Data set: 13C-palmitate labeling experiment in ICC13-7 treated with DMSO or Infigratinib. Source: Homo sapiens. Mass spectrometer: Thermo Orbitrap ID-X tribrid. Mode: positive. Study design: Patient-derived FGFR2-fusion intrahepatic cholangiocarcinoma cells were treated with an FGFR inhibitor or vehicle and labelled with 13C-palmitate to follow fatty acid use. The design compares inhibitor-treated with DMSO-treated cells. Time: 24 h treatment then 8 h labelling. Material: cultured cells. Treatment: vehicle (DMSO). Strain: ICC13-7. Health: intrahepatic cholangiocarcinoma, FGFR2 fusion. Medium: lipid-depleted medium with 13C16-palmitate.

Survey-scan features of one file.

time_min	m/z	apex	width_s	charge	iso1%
12.53	415.217	4.6e3	27	-	-
12.53	408.124	3.4e3	27	-	-
12.53	408.102	3.0e3	32	-	-
12.53	288.075	7.6e2	18	-	-
12.61	401.095	1.3e4	18	-	-
12.61	421.082	9.3e3	27	-	-
12.61	424.097	8.3e3	14	-	-
12.61	438.095	8.0e3	32	-	-
12.61	410.101	6.2e3	18	-	-
12.61	419.188	5.0e3	23	-	-
12.61	404.125	5.0e3	14	-	-
12.61	416.214	3.9e3	32	-	-
12.69	435.121	8.5e4	18	1	35
12.69	418.074	2.5e4	27	1	26
12.69	428.037	1.6e4	23	-	-
12.69	417.077	1.1e4	23	1	18
12.69	405.190	3.7e3	32	-	-
12.76	406.000	2.3e4	23	-	-
12.76	400.109	1.5e4	18	-	-
12.76	415.040	1.1e4	14	-	-
12.76	405.004	1.1e4	23	-	-
12.76	430.109	9.8e3	23	-	-
12.76	414.100	9.6e3	23	-	-
12.76	413.129	8.5e3	23	-	-
12.76	439.125	4.4e3	27	-	-
12.76	424.011	4.0e3	32	-	-
12.76	403.116	3.2e3	36	-	-
12.76	423.015	2.8e3	27	-	-
12.84	431.119	1.0e7	18	1	11
12.84	439.105	1.4e6	18	-	-
12.84	438.108	3.2e5	18	1	5
12.84	432.116	5.0e4	18	-	-
12.84	401.063	4.1e4	23	1	30
12.84	407.106	2.6e4	14	1	34
12.84	404.036	2.3e4	18	-	-
12.84	416.119	2.1e4	18	1	40
12.84	427.151	1.3e4	27	-	-
12.84	415.116	1.3e4	18	-	-
12.84	216.063	1.2e4	18	1	6
12.84	406.032	1.0e4	18	-	-
12.84	409.113	9.6e3	27	1	36
12.84	428.135	7.0e3	14	-	-
12.84	407.096	6.7e3	23	-	-
12.84	403.182	6.5e3	27	-	-
12.84	405.077	5.3e3	23	-	-
12.84	416.101	5.1e3	18	-	-
12.84	428.050	4.0e3	23	-	-
12.84	403.639	3.8e3	27	-	-
12.84	409.087	3.6e3	27	-	-
12.91	412.113	1.9e5	18	1	14
12.91	415.109	9.1e4	23	1	23
12.91	420.099	6.6e4	18	1	11
12.91	419.036	4.4e4	18	1	15
12.91	417.116	3.8e4	18	1	19
12.91	435.128	3.2e4	23	1	26
12.91	427.052	3.2e4	18	1	9
12.91	433.065	2.9e4	18	-	-
12.91	437.091	2.7e4	18	-	-
12.91	432.069	1.4e4	18	-	-
12.91	437.134	1.3e4	18	-	-
12.91	403.070	1.3e4	18	-	-
12.91	436.095	1.1e4	18	-	-
12.91	438.138	9.7e3	18	-	-
12.91	407.080	9.5e3	18	-	-
12.91	422.046	7.7e3	18	-	-
12.91	402.097	6.8e3	14	-	-
12.91	418.110	6.4e3	23	-	-
12.91	400.116	4.7e3	27	-	-
12.91	397.098	1.2e3	32	-	-
12.91	202.078	1.1e3	87	-	-
12.99	417.098	3.0e4	23	1	26
12.99	405.198	2.4e4	23	-	-
12.99	419.104	1.6e4	27	-	-
12.99	420.108	1.5e4	23	-	-
12.99	405.055	5.6e3	23	-	-
12.99	425.183	3.4e3	27	-	-
13.06	407.115	3.6e5	18	1	11
13.06	421.111	9.5e4	18	1	14
13.06	406.119	9.1e4	18	1	20
13.06	433.111	3.7e4	18	-	-
13.06	400.133	3.1e4	18	-	-
13.06	429.097	2.5e4	14	-	-
13.06	426.154	1.4e4	32	-	-
13.06	423.075	1.2e4	18	-	-
13.06	405.101	8.7e3	14	-	-
13.06	415.101	8.2e3	27	-	-
13.06	404.105	7.7e3	18	-	-
13.06	417.090	5.6e3	14	-	-
13.06	403.086	1.9e3	41	-	-
13.14	419.086	1.6e4	23	1	19
13.14	404.074	1.2e4	18	-	-
13.14	436.028	1.1e4	28	-	-
13.14	418.089	9.7e3	18	-	-
13.14	411.102	9.4e3	14	-	-
13.14	435.031	8.5e3	23	-	-
13.14	435.100	6.8e3	23	-	-
13.14	437.076	5.9e3	23	-	-
13.14	405.116	5.0e3	23	-	-
13.14	418.155	4.5e3	37	-	-
13.14	404.119	3.9e3	41	-	-
13.22	437.143	1.8e5	28	1	10
13.22	419.132	1.6e5	23	1	13
13.22	436.146	1.0e5	28	1	10
13.22	414.114	9.2e4	23	-	-
13.22	418.136	9.2e4	28	1	15
13.22	412.107	5.5e4	28	1	8
13.22	436.117	5.0e4	23	-	-
13.22	435.619	4.4e4	23	1	15
13.22	430.190	2.8e4	27	-	-
13.22	400.617	1.5e4	23	-	-
13.22	423.097	1.5e4	33	2	29
13.22	406.112	1.5e4	23	-	-
13.22	417.139	1.4e4	23	1	40
13.22	427.112	1.3e4	28	-	-
13.22	422.621	1.2e4	23	-	-
13.22	412.608	1.1e4	19	2	37
13.22	416.069	8.4e3	18	2	42
13.22	418.634	5.4e3	18	-	-
13.22	406.069	5.3e3	33	-	-
13.22	431.600	5.2e3	19	2	61
13.22	402.603	5.2e3	19	-	-
13.22	411.549	5.1e3	19	-	-
13.22	433.553	4.6e3	24	-	-
13.22	409.035	4.4e3	28	-	-
13.22	417.150	4.4e3	23	-	-
13.22	402.114	4.1e3	19	-	-
13.22	409.988	3.2e3	18	-	-
13.22	402.610	3.2e3	18	-	-
13.22	392.110	2.2e3	23	-	-
13.29	427.106	2.9e5	28	1	10
13.29	401.116	7.0e4	23	1	6
13.29	413.616	4.5e4	23	-	-
13.29	405.086	4.1e4	28	1	10
13.29	431.099	2.9e4	19	1	11
13.29	414.615	2.1e4	19	-	-
13.29	428.176	2.1e4	19	1	20
13.29	409.104	2.1e4	14	-	-
13.29	411.103	2.0e4	19	2	80
13.29	434.110	1.6e4	19	-	-
13.29	403.101	1.6e4	28	2	37
13.29	432.220	1.3e4	24	-	-
13.29	401.617	1.3e4	28	2	30
13.29	405.095	1.2e4	23	-	-
13.29	429.131	1.2e4	33	1	18
13.29	435.150	1.0e4	23	-	-
13.29	405.614	9.5e3	23	-	-
13.29	428.106	9.2e3	28	-	-
13.29	425.105	7.6e3	24	-	-
13.29	433.612	7.2e3	19	-	-
13.29	432.143	7.0e3	28	-	-
13.29	426.614	5.8e3	23	-	-
13.29	411.120	4.4e3	24	-	-
13.29	437.115	3.6e3	24	-	-
13.29	423.104	3.5e3	37	-	-
13.29	422.599	3.4e3	19	-	-
13.29	410.099	3.3e3	28	-	-
13.29	420.153	2.7e3	86	-	-
13.29	424.049	2.3e3	19	-	-
13.29	430.265	1.8e3	33	-	-
13.37	406.128	2.1e5	19	1	19
13.37	420.163	4.9e4	19	1	13
13.37	418.127	3.3e4	37	-	-
13.37	428.179	2.4e4	19	1	18
13.37	430.127	2.2e4	33	-	-
13.37	425.071	1.7e4	19	-	-
13.37	418.146	1.5e4	33	-	-
13.37	432.013	1.2e4	33	1	15
13.37	410.141	1.0e4	19	1	29
13.37	410.031	8.2e3	33	-	-
13.37	431.017	6.9e3	24	-	-
13.37	435.108	5.9e3	19	-	-
13.37	424.607	5.8e3	19	-	-
13.37	400.098	5.1e3	42	-	-
13.37	417.084	4.7e3	19	-	-
13.37	408.606	4.3e3	28	-	-
13.37	422.101	3.4e3	28	-	-
13.37	402.037	2.8e3	28	-	-
13.37	410.131	2.3e3	28	-	-
13.37	412.090	2.1e3	28	-	-
13.37	414.560	2.0e3	19	-	-
13.37	409.214	1.5e3	28	-	-
13.37	387.124	1.1e3	37	-	-
13.45	431.073	4.5e5	14	1	11
13.45	428.149	6.8e3	14	-	-
13.45	412.117	5.6e3	33	-	-
13.45	434.092	4.5e3	90	-	-
13.45	424.363	2.2e3	37	-	-
13.53	405.016	8.5e3	28	-	-
13.53	308.064	7.2e3	14	-	-
13.53	369.158	3.6e3	61	-	-
13.61	405.009	2.0e5	19	1	11
13.61	422.036	7.8e4	19	1	9
13.61	438.131	2.3e4	19	-	-
13.61	426.991	2.0e4	19	-	-
13.61	414.161	9.5e3	19	-	-
13.61	400.142	6.4e3	28	-	-
13.69	423.079	7.1e6	18	1	8
13.69	417.091	3.0e5	23	1	10
13.69	405.068	1.4e5	14	1	7
13.69	424.076	1.2e5	18	1	4
